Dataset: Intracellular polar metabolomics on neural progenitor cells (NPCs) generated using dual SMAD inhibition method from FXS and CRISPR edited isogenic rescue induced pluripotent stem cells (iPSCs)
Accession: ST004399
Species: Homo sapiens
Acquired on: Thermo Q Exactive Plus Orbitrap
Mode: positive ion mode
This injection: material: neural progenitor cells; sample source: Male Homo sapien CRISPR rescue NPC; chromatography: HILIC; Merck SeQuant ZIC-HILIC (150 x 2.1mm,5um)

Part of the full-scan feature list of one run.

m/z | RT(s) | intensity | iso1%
117.139 | 816 | 4.1e4 | -
168.102 | 817 | 4.4e4 | -
180.138 | 817 | 3.8e4 | -
117.066 | 819 | 4.5e4 | -
147.068 | 819 | 3.8e4 | -
183.028 | 819 | 3.7e4 | -
91.055 | 820 | 1.0e5 | -
118.091 | 820 | 6.6e4 | -
212.212 | 820 | 5.5e4 | -
136.067 | 820 | 5.0e4 | -
123.052 | 820 | 4.3e4 | -
192.102 | 820 | 4.0e4 | -
203.102 | 820 | 3.8e4 | -
215.158 | 820 | 3.5e4 | -
508.003 | 820 | 3.4e4 | -
252.163 | 821 | 7.0e4 | -
198.112 | 821 | 4.0e4 | -
250.176 | 823 | 3.9e4 | -
203.006 | 824 | 2.1e5 | -
120.066 | 824 | 4.7e4 | -
161.071 | 824 | 4.7e4 | -
100.040 | 824 | 4.3e4 | -
148.087 | 824 | 3.6e4 | -
164.082 | 824 | 3.2e4 | -
272.185 | 826 | 5.3e4 | -
126.066 | 826 | 5.3e4 | -
101.116 | 826 | 4.2e4 | -
118.082 | 827 | 7.5e4 | -
142.052 | 827 | 5.0e4 | -
122.097 | 827 | 3.8e4 | -
89.055 | 827 | 3.6e4 | -
185.077 | 827 | 3.6e4 | -
218.984 | 829 | 7.9e4 | -
184.108 | 829 | 5.6e4 | -
165.070 | 829 | 3.8e4 | -
210.133 | 830 | 3.3e4 | -
101.060 | 832 | 4.7e4 | -
231.181 | 832 | 3.9e4 | -
150.027 | 832 | 3.7e4 | -
137.107 | 833 | 5.4e4 | -
130.123 | 833 | 3.9e4 | -
175.108 | 833 | 3.8e4 | -
142.948 | 834 | 6.5e4 | -
83.015 | 834 | 5.2e4 | -
192.138 | 834 | 5.1e4 | -
313.175 | 834 | 4.2e4 | -
75.094 | 834 | 4.1e4 | -
180.065 | 834 | 4.0e4 | -
279.101 | 834 | 3.7e4 | -
127.087 | 836 | 4.8e5 | -
141.051 | 836 | 4.4e5 | -
87.056 | 836 | 4.9e4 | -
194.093 | 836 | 4.4e4 | -
240.142 | 836 | 3.9e4 | -
250.093 | 837 | 9.4e4 | -
118.091 | 837 | 6.6e4 | -
162.102 | 837 | 4.5e4 | -
161.071 | 837 | 4.4e4 | -
192.065 | 837 | 3.6e4 | -
268.084 | 837 | 3.5e4 | -
360.150 | 839 | 7.5e4 | -
145.049 | 839 | 5.3e4 | -
710.076 | 839 | 5.2e4 | -
186.112 | 839 | 3.7e4 | -
206.067 | 840 | 5.5e4 | -
122.060 | 840 | 4.6e4 | -
177.095 | 840 | 4.0e4 | -
115.050 | 840 | 3.7e4 | -
198.080 | 842 | 1.3e5 | -
205.097 | 842 | 4.1e4 | -
154.050 | 842 | 3.6e4 | -
165.113 | 843 | 5.2e4 | -
255.155 | 843 | 4.1e4 | -
73.077 | 843 | 4.0e4 | -
163.075 | 843 | 3.8e4 | -
142.134 | 843 | 3.7e4 | -
156.042 | 845 | 1.5e5 | -
118.091 | 845 | 6.7e4 | -
180.044 | 845 | 5.4e4 | -
172.112 | 845 | 5.1e4 | -
185.165 | 845 | 3.6e4 | -
128.107 | 846 | 5.4e4 | -
324.217 | 846 | 4.7e4 | -
136.067 | 846 | 4.4e4 | -
196.097 | 846 | 3.6e4 | -
225.144 | 847 | 4.7e4 | -
335.944 | 847 | 4.5e4 | -
296.045 | 847 | 4.1e4 | -
365.207 | 847 | 3.7e4 | -
182.032 | 847 | 3.3e4 | -
231.181 | 849 | 3.8e4 | -
156.065 | 850 | 3.9e4 | -
120.972 | 850 | 3.8e4 | -
383.217 | 852 | 5.5e4 | -
136.056 | 852 | 5.1e4 | -
148.108 | 852 | 4.6e4 | -
250.176 | 852 | 4.5e4 | -
152.082 | 852 | 4.4e4 | -
105.099 | 853 | 8.1e4 | -
188.139 | 853 | 4.3e4 | -
